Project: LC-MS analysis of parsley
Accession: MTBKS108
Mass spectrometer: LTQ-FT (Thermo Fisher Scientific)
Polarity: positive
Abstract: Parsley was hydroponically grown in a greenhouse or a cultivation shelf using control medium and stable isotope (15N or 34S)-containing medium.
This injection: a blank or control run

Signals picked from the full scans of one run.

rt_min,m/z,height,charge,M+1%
101.01,526.1903,2.7e4,-,-
101.01,480.4393,2.0e4,-,-
101.01,376.2330,1.2e4,-,-
101.01,566.3177,1.2e4,-,-
101.01,502.2758,1.0e4,-,-
101.04,836.5575,1.1e4,-,-
101.04,420.2595,1.1e4,-,-
101.08,736.6921,1.8e4,-,-
101.08,370.3317,1.5e4,-,-
101.11,228.1959,2.4e4,-,-
101.11,690.6498,1.8e4,-,-
101.11,522.2916,1.0e4,-,-
101.15,480.4656,2.1e4,-,-
101.15,280.2636,1.4e4,-,-
101.15,639.5569,1.3e4,-,-
101.15,409.2860,1.2e4,-,-
101.15,920.8694,1.0e4,-,-
101.18,581.6139,3.2e4,-,-
101.18,682.6172,2.0e4,-,-
101.22,526.2224,2.7e4,-,-
101.22,650.0357,2.7e4,-,-
101.22,674.4637,2.5e4,-,-
101.22,1105.0336,1.6e4,-,-
101.22,432.2595,9.9e3,-,-
101.25,613.9236,2.1e4,-,-
101.25,1381.2756,2.0e4,-,-
101.25,690.6615,1.8e4,-,-
101.25,519.2124,1.7e4,-,-
101.25,552.5340,1.6e4,-,-
101.25,442.0290,1.4e4,-,-
101.25,450.2701,1.3e4,-,-
101.25,1004.5842,1.1e4,-,-
101.29,1004.5677,1.2e4,-,-
101.29,566.5515,1.0e4,1,56
101.32,674.4845,1.6e4,-,-
101.32,249.2061,1.6e4,-,-
101.32,510.2914,1.2e4,-,-
101.32,478.2650,1.1e4,-,-
101.32,482.2602,1.1e4,-,-
101.32,478.3015,1.0e4,-,-
101.36,1381.2444,1.9e4,-,-
101.36,845.0792,1.1e4,-,-
101.39,454.2648,1.5e4,-,-
101.39,1348.9230,1.3e4,-,-
101.39,442.0213,1.2e4,-,-
101.46,581.5854,3.5e4,-,-
101.46,650.0156,3.0e4,-,-
101.46,967.4226,2.6e4,-,-
101.46,480.4447,2.3e4,-,-
101.46,481.1346,1.7e4,-,-
101.46,518.8380,1.4e4,-,-
101.46,563.8354,1.3e4,-,-
101.46,502.2853,1.2e4,-,-
101.49,1227.7841,1.1e4,-,-
101.53,336.3261,4.2e5,1,19
101.53,526.2182,2.6e4,-,-
101.53,427.2459,2.4e4,1,27
101.53,707.6673,1.8e4,1,41
101.53,506.2966,1.2e4,-,-
101.56,422.2904,4.8e4,1,34
101.56,690.6519,1.7e4,-,-
101.56,586.4684,1.1e4,-,-
101.56,436.3061,9.9e3,-,-
101.59,480.4508,1.9e4,-,-
101.59,850.0185,1.4e4,-,-
101.63,650.0253,2.4e4,-,-
101.63,526.2126,2.3e4,-,-
101.63,480.4557,1.7e4,-,-
101.63,552.5253,1.6e4,-,-
101.66,643.5881,4.5e4,-,-
101.66,1105.0061,1.5e4,-,-
101.66,424.3060,1.0e4,-,-
101.70,581.5973,2.9e4,-,-
101.70,526.2069,2.4e4,-,-
101.70,667.6077,2.1e4,-,-
101.70,736.6820,2.0e4,-,-
101.70,1124.1159,1.9e4,-,-
101.70,613.9055,1.8e4,-,-
101.70,839.1647,1.3e4,-,-
101.70,1004.5544,1.3e4,-,-
101.70,789.3006,1.0e4,-,-
101.73,448.2546,1.2e4,-,-
101.77,408.2231,1.0e4,-,-
101.80,1354.0016,1.1e4,-,-
101.83,650.0091,2.5e4,-,-
101.83,850.0045,1.4e4,-,-
101.83,410.2388,1.4e4,-,-
101.83,464.2493,1.2e4,-,-
101.87,666.6045,4.9e4,-,-
101.87,644.5919,1.8e4,-,-
101.87,650.0326,1.7e4,-,-
101.90,249.2062,1.7e4,-,-
101.90,679.4497,1.2e4,-,-
101.90,702.2145,1.0e4,-,-
101.90,476.2857,9.7e3,-,-
101.94,528.3020,9.9e3,-,-
101.98,762.3496,4.1e4,1,36
101.98,526.2008,2.4e4,-,-
101.98,266.2327,2.1e4,-,-
101.98,613.8978,2.0e4,-,-
